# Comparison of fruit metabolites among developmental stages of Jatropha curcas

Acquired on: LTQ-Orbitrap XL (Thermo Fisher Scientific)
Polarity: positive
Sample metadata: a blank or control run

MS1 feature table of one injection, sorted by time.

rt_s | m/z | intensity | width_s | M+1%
454 | 137.132 | 4.1e4 | 442 | -
454 | 230.097 | 2.1e4 | 114 | -
454 | 1080.217 | 1.9e4 | 15 | -
454 | 233.096 | 1.8e4 | 26 | -
454 | 548.269 | 1.7e4 | 17 | -
454 | 188.130 | 1.6e4 | 30 | -
454 | 368.238 | 1.6e4 | 9 | -
454 | 578.597 | 1.5e4 | 21 | -
454 | 271.061 | 1.5e4 | 20 | -
454 | 197.042 | 1.4e4 | 26 | -
456 | 172.055 | 4.9e4 | 125 | -
456 | 314.305 | 2.2e4 | 84 | -
456 | 472.436 | 1.7e4 | 48 | -
456 | 236.188 | 1.7e4 | 24 | -
458 | 378.026 | 2.1e4 | 21 | -
458 | 236.165 | 2.1e4 | 116 | -
458 | 100.084 | 2.0e4 | 35 | -
458 | 199.231 | 2.0e4 | 63 | -
458 | 143.070 | 2.0e4 | 28 | -
458 | 577.030 | 1.6e4 | 24 | -
458 | 311.985 | 1.4e4 | 13 | -
460 | 122.019 | 2.6e4 | 39 | -
460 | 1080.552 | 2.2e4 | 34 | -
460 | 1133.742 | 2.2e4 | 30 | -
460 | 111.117 | 1.7e4 | 32 | -
460 | 579.268 | 1.5e4 | 15 | -
461 | 139.055 | 3.6e4 | 69 | -
461 | 286.015 | 2.1e4 | 182 | -
461 | 378.023 | 1.7e4 | 39 | -
463 | 235.185 | 6.7e4 | 88 | -
463 | 181.101 | 5.5e4 | 84 | -
463 | 549.266 | 3.7e4 | 22 | -
463 | 810.389 | 2.1e4 | 19 | -
463 | 810.380 | 1.9e4 | 24 | -
463 | 810.445 | 1.9e4 | 26 | -
465 | 577.221 | 3.3e4 | 13 | -
465 | 238.201 | 2.2e4 | 34 | -
467 | 415.699 | 4.8e4 | 37 | -
467 | 199.231 | 2.2e4 | 105 | -
467 | 827.412 | 1.9e4 | 15 | -
